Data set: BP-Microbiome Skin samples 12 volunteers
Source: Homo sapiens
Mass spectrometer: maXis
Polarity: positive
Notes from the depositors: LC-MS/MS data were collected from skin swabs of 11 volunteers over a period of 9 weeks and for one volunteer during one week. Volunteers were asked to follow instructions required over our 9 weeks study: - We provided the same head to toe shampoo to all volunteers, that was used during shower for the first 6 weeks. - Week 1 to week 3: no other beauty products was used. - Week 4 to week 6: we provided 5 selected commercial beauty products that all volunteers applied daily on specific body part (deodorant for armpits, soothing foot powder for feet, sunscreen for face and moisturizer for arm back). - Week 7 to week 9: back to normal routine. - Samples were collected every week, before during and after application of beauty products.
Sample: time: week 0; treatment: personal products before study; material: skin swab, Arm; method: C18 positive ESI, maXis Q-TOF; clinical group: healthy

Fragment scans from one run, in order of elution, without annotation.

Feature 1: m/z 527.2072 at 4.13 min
89.0592 321
89.0723 358
102.0682 345
128.1514 493
133.0836 290
156.0771 321
163.0374 339
165.1229 296
169.0803 228
175.0937 395
177.1121 999
185.1296 327
205.0082 234
221.1374 462
230.9057 339
239.1400 253
256.1559 321
275.1167 259
287.1353 333
287.1656 370
291.1409 234
301.0987 278
302.8502 271
303.7919 259
337.2495 351
363.9937 284
382.1310 364
382.1649 321
451.2433 234
472.0862 358
489.1653 228
505.0903 314
507.5003 382
519.0080 358
525.2858 240
527.2103 450

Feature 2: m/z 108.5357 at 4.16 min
86.5040 546
89.5082 481
90.9509 510
91.6404 115
96.0171 165
97.0288 546
98.5102 999
101.2645 208

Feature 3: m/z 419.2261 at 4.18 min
96.9191 599
98.1009 400
111.0777 348
121.0972 408
124.0840 452
125.0968 530
157.0872 530
158.0929 530
160.1315 417
167.0342 434
175.0938 469
177.1067 339
186.1046 400
189.1052 365
193.0540 400
213.1079 756
215.1296 348
227.1275 434
231.1228 999
245.1315 695
246.1384 625
269.1779 434
293.2310 426
323.1194 408
329.2336 417
341.1123 365
356.1930 504
359.9359 426
362.8951 434
383.2047 348
392.2979 495
397.3461 539
398.2977 539
401.2170 391
402.2212 556
403.2607 382

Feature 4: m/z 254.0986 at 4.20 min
87.0418 350
110.0699 234
111.0796 344
132.8474 448
133.0882 246
148.8705 188
163.0729 311
172.0956 999
203.1055 415
210.9366 376
211.9455 357
212.9248 221
213.0119 493
221.0949 260
232.0308 279
235.1328 506
239.1469 331
254.0972 759

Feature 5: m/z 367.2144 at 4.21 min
158.0227 369
174.1584 353
196.0901 461
208.1081 223
219.1689 353
222.1040 530
223.1303 307
236.1581 377
239.0539 338
283.8904 538
307.1862 999
308.1872 315
309.3504 230
320.1883 131
327.0437 407
343.0938 361
344.0481 284
365.1437 438
365.1923 277
367.2124 330

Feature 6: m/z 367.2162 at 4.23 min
95.0862 324
99.0383 405
115.0727 446
145.1203 324
147.1220 317
159.0966 398
163.0221 223
180.0659 378
183.0176 412
187.0739 364
197.1298 270
253.1865 290
267.2697 67
267.3022 290
270.2256 358
271.2101 230
300.8780 257
307.1850 999
308.1942 182
309.1932 223
322.1086 351
330.7463 115
337.0049 216
339.2018 81
347.1784 425
348.1867 331
350.0178 425
351.0525 324
351.1680 243
351.2425 209
365.2257 364
367.2155 648

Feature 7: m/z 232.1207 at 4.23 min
87.0446 459
116.9935 432
139.1083 425
166.9827 351
171.0141 290
172.0966 999
173.1289 223
183.0203 358
195.1226 338
214.1653 40
219.1189 317
232.1242 391

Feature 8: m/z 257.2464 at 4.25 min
103.0769 414
119.0842 336
122.0989 281
142.0712 297
145.1203 476
159.1367 476
163.0737 999
198.0939 437
216.0283 460
225.0677 320
234.0732 312
239.1308 476
239.1554 437
240.1279 328
240.1494 343
255.2309 406

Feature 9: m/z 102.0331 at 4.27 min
84.9559 394
88.0229 999
97.0253 711
97.9807 223
100.0310 441

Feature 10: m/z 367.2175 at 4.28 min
101.0585 364
105.0317 339
106.0467 88
109.0275 207
123.0783 145
125.0935 138
147.1075 408
159.1142 276
201.9513 239
210.9886 459
224.8977 371
231.1928 258
235.1328 189
251.2260 371
254.0856 239
279.1707 258
282.1480 157
292.1967 333
300.1921 295
302.1033 94
304.1592 421
304.2355 289
307.1904 892
307.2352 383
308.1905 999
309.1477 346
309.1966 151
311.1678 126
311.2064 107
325.1017 176
353.9076 132
365.2265 408
367.2140 804

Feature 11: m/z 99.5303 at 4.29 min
79.0186 558
80.9959 548
88.0211 999
90.9452 578
97.0279 646

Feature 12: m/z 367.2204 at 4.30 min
101.0585 287
110.0679 228
123.0409 257
135.0794 178
157.0621 232
161.9958 193
197.1327 228
215.1440 267
222.1308 351
251.0969 203
255.2087 213
268.1090 223
273.1879 307
276.0540 257
282.1949 218
284.0647 64
289.2885 218
304.9295 242
307.1862 999
308.1821 267
309.2177 208
318.6749 143
324.9262 400
339.1726 109

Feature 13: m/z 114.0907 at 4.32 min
106.0201 143
114.0906 999

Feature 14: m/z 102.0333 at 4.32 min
79.0151 453
88.0229 999
97.0296 531
98.8603 265

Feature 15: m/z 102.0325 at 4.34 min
75.9841 344
79.0156 285
84.9559 81
88.0210 999
97.0290 919

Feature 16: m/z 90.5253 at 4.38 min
78.9903 145
79.0193 999
81.0621 290
88.0173 503

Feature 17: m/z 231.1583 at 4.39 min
95.0881 662
112.0813 428
116.0921 510
127.1070 571
130.0827 815
165.0054 591
167.1433 459
170.0743 408
172.0966 428
172.1750 510
186.9896 316
214.1857 744
231.1550 999

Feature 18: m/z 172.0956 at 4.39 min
87.0427 680
89.9394 463
95.0842 869
113.9686 999
134.9407 666
148.9749 739
160.0635 825
166.0207 941

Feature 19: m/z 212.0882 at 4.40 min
107.0851 224
130.0852 827
132.0444 86
134.0094 276
138.1300 356
149.0574 270
151.0835 304
151.9693 92
158.0227 287
175.0279 327
176.1501 230
177.0959 241
183.1494 316
193.0040 149
193.0427 310
194.9366 178
195.1337 241
212.0874 999

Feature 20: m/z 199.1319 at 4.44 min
101.9557 617
115.9743 808
127.0442 661
128.9560 911
133.9656 676
154.0965 764
155.0678 750
158.9586 661
165.1279 823
175.9574 955
176.9676 999
181.0863 558
181.1211 647
181.1612 852

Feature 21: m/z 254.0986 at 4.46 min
82.0729 410
87.0427 598
107.0892 692
135.9657 444
150.9736 376
158.0977 213
172.0034 427
172.0943 999
173.0740 376
173.0975 367
201.1300 658
204.9456 640
209.1533 401
210.1175 512
219.2308 120
222.1604 785
232.0247 111
239.1523 427

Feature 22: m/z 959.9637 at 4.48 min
212.0932 167
323.1798 167
379.1059 202
379.1407 185
389.8013 163
411.1345 216
421.8610 185
425.3347 233
431.1640 229
500.8015 224
521.5609 242
525.3541 277
527.7535 286
537.0881 238
584.7619 207
632.0814 198
659.1337 282
703.1556 198
759.1785 229
763.9733 176
782.8027 229
787.8276 242
788.4416 224
796.1242 176
801.0679 180
802.2274 216
819.9990 295
828.7375 180
835.3663 233
884.4808 167
886.2495 308
912.7745 273
927.6091 207
931.2575 216
940.5319 211
959.9651 999

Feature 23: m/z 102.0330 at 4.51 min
81.5191 363
84.9586 273
88.0253 310
88.3440 95
88.5197 89
88.8043 163
90.5247 999
91.5414 342
92.2503 105
97.0255 652
99.5136 352
99.5285 347
99.7101 184

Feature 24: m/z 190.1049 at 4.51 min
87.0434 482
101.0565 281
112.0750 362
130.0846 666
147.0256 190
154.9664 264
167.9513 230
167.9768 350
168.9536 390
183.1736 431
190.1047 999

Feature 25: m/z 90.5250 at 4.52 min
88.0209 999
88.0415 441

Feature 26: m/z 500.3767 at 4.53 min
95.0880 336
97.0658 246
107.0069 322
115.0726 279
117.0879 284
118.0904 275
166.0872 260
173.1550 322
174.0324 213
175.1285 412
175.1472 208
177.1090 237
193.8306 388
193.9773 298
199.1332 270
226.0976 275
227.1270 227
252.1941 251
255.1545 218
284.9665 237
289.0922 218
289.1936 227
291.2203 208
299.1905 232
347.9008 275
348.1419 265
353.2346 213
377.2345 256
387.2031 237
421.0363 208
422.8085 232
465.3169 284
483.3568 559
498.2907 308
498.4866 270
500.3746 999

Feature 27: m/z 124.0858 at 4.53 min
80.9869 574
105.9525 344
124.0871 999

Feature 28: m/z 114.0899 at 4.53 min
96.0091 114
111.0335 123
114.0902 999

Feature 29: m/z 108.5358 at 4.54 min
86.0256 413
96.0112 473
97.0269 488
98.0118 999
106.0384 488

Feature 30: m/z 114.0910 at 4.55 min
100.0597 96
114.0900 999

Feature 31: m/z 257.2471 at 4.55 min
83.0827 489
89.0605 724
97.9905 438
115.0684 489
116.8838 500
117.9566 61
149.0597 449
164.1154 571
186.0908 550
194.9060 398
213.0960 489
225.0408 826
237.9027 438
240.1709 387
240.1986 449
257.2507 999

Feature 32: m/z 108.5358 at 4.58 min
87.0002 893
91.9470 744
96.0092 999

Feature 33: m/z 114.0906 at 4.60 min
92.0061 232
114.0921 999

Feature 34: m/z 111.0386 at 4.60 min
87.0020 589
88.0192 472
97.0258 511
99.0116 999
99.8888 225
100.0299 403

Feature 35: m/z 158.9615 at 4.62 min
95.9721 593
97.9945 999
99.1174 666
113.9664 535
121.9803 564
141.9503 738
153.9534 854

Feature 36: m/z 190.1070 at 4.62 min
87.0446 933
88.0621 999
105.9628 719
119.0516 546
130.0282 640
130.0836 959
131.0867 533
133.9633 653
134.0071 693
150.9516 586
151.1104 826
158.0727 840
172.0138 333
172.9485 773
172.9825 533

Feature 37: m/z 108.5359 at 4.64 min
79.0169 642
87.0032 999
95.0165 624
96.0073 268
99.0106 535

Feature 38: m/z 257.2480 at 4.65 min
87.0447 589
93.0675 602
131.0709 538
133.0837 666
135.1649 474
139.0756 538
173.1317 679
233.0682 704
239.1433 999
240.2338 589
241.2383 538

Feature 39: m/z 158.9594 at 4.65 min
87.0558 84
125.0980 703
137.0155 999
139.9585 703
158.9564 886

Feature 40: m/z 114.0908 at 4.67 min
113.0495 82
113.8690 58
113.9602 84
114.0324 110
114.0898 999
